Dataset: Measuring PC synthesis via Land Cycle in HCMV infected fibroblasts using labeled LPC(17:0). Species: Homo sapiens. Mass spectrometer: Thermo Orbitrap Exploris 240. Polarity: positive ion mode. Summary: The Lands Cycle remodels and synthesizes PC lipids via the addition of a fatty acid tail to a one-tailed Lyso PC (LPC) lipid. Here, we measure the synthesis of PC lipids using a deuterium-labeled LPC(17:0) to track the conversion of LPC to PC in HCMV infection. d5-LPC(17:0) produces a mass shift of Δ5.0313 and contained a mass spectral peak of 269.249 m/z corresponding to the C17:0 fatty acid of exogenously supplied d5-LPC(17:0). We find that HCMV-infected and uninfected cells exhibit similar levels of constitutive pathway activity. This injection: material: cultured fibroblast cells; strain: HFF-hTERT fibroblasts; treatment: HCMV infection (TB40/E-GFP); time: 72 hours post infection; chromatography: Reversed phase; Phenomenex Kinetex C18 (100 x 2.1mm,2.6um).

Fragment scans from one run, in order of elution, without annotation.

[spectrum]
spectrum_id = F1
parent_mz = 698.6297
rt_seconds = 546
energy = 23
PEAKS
698.6235:999 / 102.1276:185 / 295.1027:57 /
239.0945:47 / 369.1222:36 / 221.0837:36 /
363.3360:21 / 97.8800:18

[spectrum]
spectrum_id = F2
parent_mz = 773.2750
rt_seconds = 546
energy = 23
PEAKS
184.0732:999 / 239.0947:264 / 295.1029:240 /
221.0843:238 / 369.1213:188 / 370.1224:128 /
296.1024:121 / 225.0431:79 / 240.0956:71 /
222.0851:70 / 299.0623:61 / 149.0452:56 /
281.0510:50 / 300.0618:34 / 313.1147:30 /
590.5168:28 / 634.1358:25 / 563.7794:24 /
92.9394:23 / 102.1276:23 / 376.0415:21 /
509.1580:21

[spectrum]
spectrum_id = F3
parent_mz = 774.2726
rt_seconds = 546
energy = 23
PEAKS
184.0732:999 / 221.0842:170 / 239.0951:159 /
295.1025:141 / 369.1211:138 / 297.0997:105 /
371.1194:99 / 296.1025:64 / 370.1220:60 /
241.0915:50 / 706.5827:46 / 185.0760:44 /
240.0956:40 / 589.5156:35 / 299.0597:31 /
223.0814:31 / 225.0418:30 / 222.0855:25 /
355.0687:24 / 229.2310:21 / 624.2531:19 /
551.6412:18 / 229.8439:18 / 266.0099:17

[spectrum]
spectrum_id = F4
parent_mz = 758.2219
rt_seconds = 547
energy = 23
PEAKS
184.0733:999 / 299.0618:962 / 429.0889:585 /
503.1068:497 / 355.0701:347 / 415.0370:340 /
359.0286:302 / 281.0511:269 / 221.0847:180 /
239.0953:170 / 225.0434:99 / 381.3378:89 /
149.0452:87 / 758.2233:78 / 295.1033:75 /
167.0553:70 / 341.0177:64 / 102.1277:63 /
344.9780:45 / 672.6240:40 / 713.5192:37 /
549.2252:36 / 100.0798:35 / 185.1960:32 /
545.5406:32 / 97.8978:29 / 101.0744:28

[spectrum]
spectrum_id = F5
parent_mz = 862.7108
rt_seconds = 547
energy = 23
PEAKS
862.7106:999 / 184.0733:36 / 803.5944:10 /
207.9986:8 / 223.2538:7 / 572.3853:6 /
353.6712:6 / 184.9311:6 / 780.7155:6 /
120.0263:6 / 419.3228:5 / 148.8701:5

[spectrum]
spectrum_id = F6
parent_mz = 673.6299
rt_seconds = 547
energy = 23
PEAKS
673.6309:999 / 315.2686:25 / 341.3069:15 /
389.3047:11 / 91.0473:9 / 322.0546:9 /
70.9455:9 / 461.1716:9 / 187.7939:9 /
136.8419:9 / 97.9704:9 / 298.2953:8 /
102.8845:8 / 205.2213:8

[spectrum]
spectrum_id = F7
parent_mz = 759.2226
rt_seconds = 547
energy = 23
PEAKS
184.0732:999 / 299.0613:315 / 504.1067:200 /
430.0899:189 / 300.0616:164 / 355.0709:138 /
356.0702:134 / 281.0511:133 / 429.0864:130 /
503.1072:114 / 416.0378:106 / 359.0291:105 /
282.0521:87 / 360.0288:81 / 415.0368:78 /
381.3362:66 / 239.0953:57 / 341.0191:50 /
221.0849:49 / 759.2216:49 / 102.1277:49 /
185.0773:45 / 167.0560:43 / 149.0449:40 /
342.0206:38 / 225.0424:34 / 618.5552:32 /
549.5197:30

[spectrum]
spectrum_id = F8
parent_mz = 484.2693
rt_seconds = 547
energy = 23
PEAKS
484.2751:999 / 133.0860:136 / 467.3578:130 /
399.1773:94 / 234.0224:81 / 132.8570:76 /
265.9898:76 / 209.1181:75 / 111.8926:73 /
324.0162:71 / 433.8547:70 / 217.8576:69 /
80.0652:69 / 388.3043:69

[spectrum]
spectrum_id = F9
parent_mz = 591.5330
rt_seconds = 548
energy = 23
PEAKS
591.5325:999 / 591.4612:247

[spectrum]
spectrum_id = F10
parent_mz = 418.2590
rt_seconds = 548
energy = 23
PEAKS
116.3063:999 / 74.3303:982 / 54.3828:827 /
51.7480:824 / 195.1092:801 / 50.0117:763 /
63.3552:753 / 103.7470:732

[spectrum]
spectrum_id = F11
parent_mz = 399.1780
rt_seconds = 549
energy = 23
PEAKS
399.1777:999 / 134.1175:18 / 381.3566:14 /
116.1069:13 / 380.3516:12

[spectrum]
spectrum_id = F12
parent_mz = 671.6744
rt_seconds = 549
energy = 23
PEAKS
510.4595:999 / 482.4282:503 / 102.1275:394 /
657.6006:265 / 301.2110:222 / 454.3992:188 /
509.4557:177 / 101.9618:170 / 216.2108:160 /
237.0286:151 / 299.1104:141

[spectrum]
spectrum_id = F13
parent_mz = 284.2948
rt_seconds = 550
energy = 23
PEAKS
284.2946:999

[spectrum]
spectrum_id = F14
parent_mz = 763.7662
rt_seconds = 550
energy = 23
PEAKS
184.0733:999 / 102.1276:521 / 578.5229:220 /
663.4536:116 / 185.0769:106 / 607.3920:55 /
85.1014:50 / 421.1722:44 / 416.2661:43 /
577.5261:40 / 145.8693:40 / 644.6272:39 /
441.3973:38

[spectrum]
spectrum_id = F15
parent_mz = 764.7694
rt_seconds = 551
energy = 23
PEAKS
184.0733:999 / 102.1277:503 / 663.4534:78 /
607.3908:54 / 85.1013:35 / 202.0888:29 /
185.0769:22 / 500.3919:20 / 608.3989:20 /
378.2752:20 / 387.2890:19 / 664.4537:19 /
139.0444:16 / 379.0254:16 / 345.9161:16 /
702.7471:16 / 113.9728:15 / 135.1404:14

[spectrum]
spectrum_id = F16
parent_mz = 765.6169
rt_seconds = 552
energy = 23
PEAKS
184.0733:999 / 765.6189:259 / 102.1277:88 /
664.4535:28 / 103.1310:15 / 86.0964:13 /
608.3930:11

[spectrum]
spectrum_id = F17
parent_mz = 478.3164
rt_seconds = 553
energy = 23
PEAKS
308.1787:999 / 370.6621:904 / 160.0588:900 /
58.0116:859 / 150.0967:839 / 110.8961:831

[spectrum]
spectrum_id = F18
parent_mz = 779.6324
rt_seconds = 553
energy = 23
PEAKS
184.0733:999 / 779.6299:272 / 202.0888:18 /
594.5507:14 / 185.0775:14 / 370.9344:11 /
163.9739:11

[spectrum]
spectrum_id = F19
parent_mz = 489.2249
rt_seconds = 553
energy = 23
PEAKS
489.2255:999 / 433.2527:27 / 377.1900:19 /
418.9961:19 / 364.2263:18

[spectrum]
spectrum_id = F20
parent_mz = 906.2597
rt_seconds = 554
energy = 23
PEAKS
429.0887:999 / 355.0699:966 / 359.0286:321 /
299.0617:254 / 221.0844:222 / 239.0948:222 /
415.0369:130 / 281.0507:119 / 341.0176:97 /
295.1037:95 / 225.0436:87 / 184.0736:72 /
149.0449:67 / 430.0896:62 / 489.0554:56 /
503.1082:50 / 429.0515:49 / 283.2636:48 /
837.6797:47 / 102.1277:46 / 400.9861:44 /
202.0888:37 / 285.0101:34 / 838.6879:29 /
418.9954:27 / 356.0710:26 / 373.0818:25 /
223.0636:25

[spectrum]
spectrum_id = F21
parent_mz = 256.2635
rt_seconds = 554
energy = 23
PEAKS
256.2632:999

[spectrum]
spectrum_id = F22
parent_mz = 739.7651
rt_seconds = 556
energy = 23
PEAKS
184.0736:999 / 102.1278:359 / 362.2758:337 /
192.1024:329 / 170.9351:271 / 489.8714:262

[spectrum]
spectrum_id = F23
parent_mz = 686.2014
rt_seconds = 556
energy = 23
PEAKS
431.0865:999 / 429.0888:411 / 357.0671:369 /
430.0893:358 / 355.0706:313 / 356.0702:210 /
361.0251:195 / 359.0287:162 / 360.0288:157 /
686.1996:142 / 221.0844:93 / 225.0429:84 /
343.0156:67 / 299.0608:65 / 295.1037:63 /
239.0945:61 / 396.9259:58 / 667.6660:57 /
384.4608:52 / 577.8703:50 / 218.9760:49 /
154.0200:46 / 98.9560:45

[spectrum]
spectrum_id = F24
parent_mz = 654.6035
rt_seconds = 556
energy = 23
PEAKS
619.5642:999 / 135.9123:378 / 194.1167:375 /
117.1077:365 / 239.7931:355 / 311.0369:347 /
223.9900:345 / 112.0165:335

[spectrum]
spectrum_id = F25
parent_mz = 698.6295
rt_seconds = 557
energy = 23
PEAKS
698.6335:999 / 102.1276:434 / 295.1031:220 /
369.1216:193 / 221.0846:115 / 299.0604:85 /
127.8391:83 / 239.0946:82 / 370.1234:82 /
233.8745:79 / 277.8098:78 / 543.5328:75 /
73.9237:74 / 516.1905:74 / 460.5535:72 /
131.1482:67

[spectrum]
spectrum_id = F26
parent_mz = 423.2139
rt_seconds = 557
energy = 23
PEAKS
423.2139:999 / 89.0595:18 / 133.8493:17 /
54.0850:17 / 109.1236:17 / 243.7311:16 /
275.7615:15

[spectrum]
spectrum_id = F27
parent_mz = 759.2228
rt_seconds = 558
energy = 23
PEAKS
184.0732:999 / 299.0613:453 / 504.1070:308 /
300.0617:257 / 430.0891:221 / 429.0894:191 /
416.0378:158 / 281.0508:153 / 381.3369:152 /
359.0276:149 / 355.0703:137 / 356.0714:130 /
415.0369:124 / 360.0309:113 / 102.1279:113 /
503.1083:107 / 221.0849:92 / 239.0957:88 /
341.0186:78 / 282.0521:69 / 185.0769:52 /
149.0450:52 / 759.2168:47 / 225.0430:46 /
342.0200:44 / 361.1442:41 / 141.9770:36 /
346.0601:33

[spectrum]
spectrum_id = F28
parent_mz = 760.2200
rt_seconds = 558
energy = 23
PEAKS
184.0733:999 / 299.0616:135 / 505.1047:79 /
429.0892:68 / 431.0870:62 / 301.0608:51 /
355.0707:50 / 281.0522:47 / 359.0292:46 /
415.0366:43 / 417.0364:40 / 357.0688:35 /
300.0629:35 / 356.0691:33 / 361.0263:33 /
221.0847:32 / 360.0295:32 / 430.0892:31 /
504.1071:30 / 239.0954:21 / 503.1095:21 /
760.2251:20 / 149.0449:19 / 167.0558:18 /
313.2377:16 / 382.3405:16 / 102.1277:16 /
155.8599:14

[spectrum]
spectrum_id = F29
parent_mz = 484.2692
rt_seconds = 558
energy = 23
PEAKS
484.2742:999 / 399.1778:136 / 202.0889:132 /
133.0859:119 / 327.2028:117 / 467.3561:82 /
421.2120:79 / 89.0600:78 / 192.0342:76 /
404.1776:69

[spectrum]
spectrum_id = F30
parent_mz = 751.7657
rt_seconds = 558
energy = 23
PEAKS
184.0733:999 / 88.1122:133 / 632.6344:124 /
361.2749:57 / 388.2949:56 / 532.9219:42 /
105.9953:40 / 108.1064:39 / 496.5410:37 /
371.7507:37 / 519.3076:36 / 287.9567:35 /
520.6114:35 / 389.4495:35

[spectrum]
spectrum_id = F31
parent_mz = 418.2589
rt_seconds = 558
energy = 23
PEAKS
68.7730:999 / 323.4050:947 / 51.6808:918 /
207.6644:807 / 232.3831:771 / 65.4525:769 /
223.9554:716

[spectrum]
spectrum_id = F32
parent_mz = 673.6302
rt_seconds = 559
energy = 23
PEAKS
673.6292:999 / 672.6258:12

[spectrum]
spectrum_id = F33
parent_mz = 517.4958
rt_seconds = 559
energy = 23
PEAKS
517.4951:999 / 202.0658:80 / 68.0257:53 /
93.9585:48 / 235.2287:43 / 389.9817:40 /
111.0781:39

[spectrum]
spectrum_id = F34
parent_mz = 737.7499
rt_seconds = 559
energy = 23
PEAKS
184.0730:999 / 670.0269:162 / 308.2927:160 /
297.8968:147 / 104.8554:146

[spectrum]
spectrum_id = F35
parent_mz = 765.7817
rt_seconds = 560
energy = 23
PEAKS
184.0732:999 / 102.1277:107 / 185.0767:18 /
664.4542:17 / 103.1310:14 / 88.1121:10

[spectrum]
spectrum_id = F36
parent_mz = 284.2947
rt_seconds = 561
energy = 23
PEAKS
284.2946:999

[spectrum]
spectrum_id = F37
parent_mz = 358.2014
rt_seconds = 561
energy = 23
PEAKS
358.2019:999 / 191.1062:578

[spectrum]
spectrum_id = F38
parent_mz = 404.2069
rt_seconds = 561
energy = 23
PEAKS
66.7364:999 / 141.0877:996 / 299.2852:969 /
101.4795:838

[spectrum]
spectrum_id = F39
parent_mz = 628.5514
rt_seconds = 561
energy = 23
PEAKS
252.2685:999 / 131.1102:556 / 322.3695:543 /
101.0986:534 / 230.9332:527 / 370.6855:518

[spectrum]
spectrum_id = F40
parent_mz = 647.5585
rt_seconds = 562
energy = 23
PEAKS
647.5599:999

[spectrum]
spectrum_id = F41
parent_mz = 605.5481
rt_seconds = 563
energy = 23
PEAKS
605.5474:999

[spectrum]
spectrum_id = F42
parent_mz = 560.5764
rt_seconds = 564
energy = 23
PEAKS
560.5759:999 / 240.2685:167 / 543.5493:18

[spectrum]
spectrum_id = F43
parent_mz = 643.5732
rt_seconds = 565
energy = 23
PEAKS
608.5702:999 / 341.3049:577 / 342.3091:472 /
430.5239:199 / 68.0352:171 / 451.4523:166 /
376.8091:162 / 307.7792:158 / 195.9643:156 /
326.3605:144

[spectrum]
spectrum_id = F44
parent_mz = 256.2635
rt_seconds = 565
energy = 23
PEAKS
256.2633:999 / 256.1864:7

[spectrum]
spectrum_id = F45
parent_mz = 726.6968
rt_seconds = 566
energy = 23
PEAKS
102.1278:999 / 267.2682:570 / 184.0735:451 /
329.2432:390 / 466.7986:315 / 428.0520:298 /
445.2487:281 / 175.8636:260 / 236.1695:255 /
324.2148:243 / 138.0830:241

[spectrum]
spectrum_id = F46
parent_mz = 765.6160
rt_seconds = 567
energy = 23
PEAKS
184.0733:999 / 765.6166:254 / 102.1276:104 /
664.4578:16 / 608.3926:14 / 185.0771:11 /
292.9451:11

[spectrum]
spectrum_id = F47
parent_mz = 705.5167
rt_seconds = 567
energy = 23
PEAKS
80.9478:999 / 647.5580:572 / 184.0738:109 /
280.2633:81 / 705.5079:35 / 624.8444:34 /
308.2957:33 / 111.0243:32

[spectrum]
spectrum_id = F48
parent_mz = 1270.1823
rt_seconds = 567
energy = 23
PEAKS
647.5609:999 / 608.5691:681 / 380.6676:375 /
694.7841:353 / 1195.4749:342

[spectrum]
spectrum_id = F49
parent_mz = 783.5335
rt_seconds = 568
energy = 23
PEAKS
102.1276:999 / 647.5598:895 / 715.5378:298 /
184.0736:246 / 363.2885:206 / 199.1672:181 /
207.9989:178 / 455.2950:175 / 735.4014:170 /
324.0577:165 / 431.3436:157 / 201.0173:156 /
291.0407:153 / 206.8368:151

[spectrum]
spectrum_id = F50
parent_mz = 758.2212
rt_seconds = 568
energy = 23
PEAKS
299.0617:999 / 184.0732:862 / 429.0882:621 /
503.1080:559 / 355.0696:479 / 359.0284:397 /
415.0361:379 / 281.0511:346 / 239.0952:209 /
221.0841:171 / 167.0556:114 / 225.0427:114 /
295.1034:100 / 758.2238:88 / 149.0451:73 /
88.9783:72 / 202.0887:66 / 415.0031:64 /
102.1278:60 / 369.1205:55 / 341.0173:52 /
355.0932:51 / 181.8445:43 / 301.1498:42 /
499.3309:41 / 542.7958:40 / 401.2425:40 /
661.6093:39

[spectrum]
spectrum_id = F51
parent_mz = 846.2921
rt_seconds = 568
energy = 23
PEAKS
295.1030:999 / 239.0949:840 / 221.0843:805 /
184.0732:747 / 369.1221:708 / 225.0429:426 /
299.0615:350 / 149.0452:177 / 313.1140:168 /
281.0521:152 / 167.0557:151 / 704.6630:120 /
661.6120:106 / 705.6732:78 / 355.0705:75 /
202.0889:74 / 369.1505:51 / 102.1279:50 /
296.1039:49 / 615.9082:48 / 826.5967:45 /
276.0018:44 / 400.0900:43 / 700.2854:43 /
227.0222:41 / 455.8673:40 / 588.8980:38 /
243.1024:37
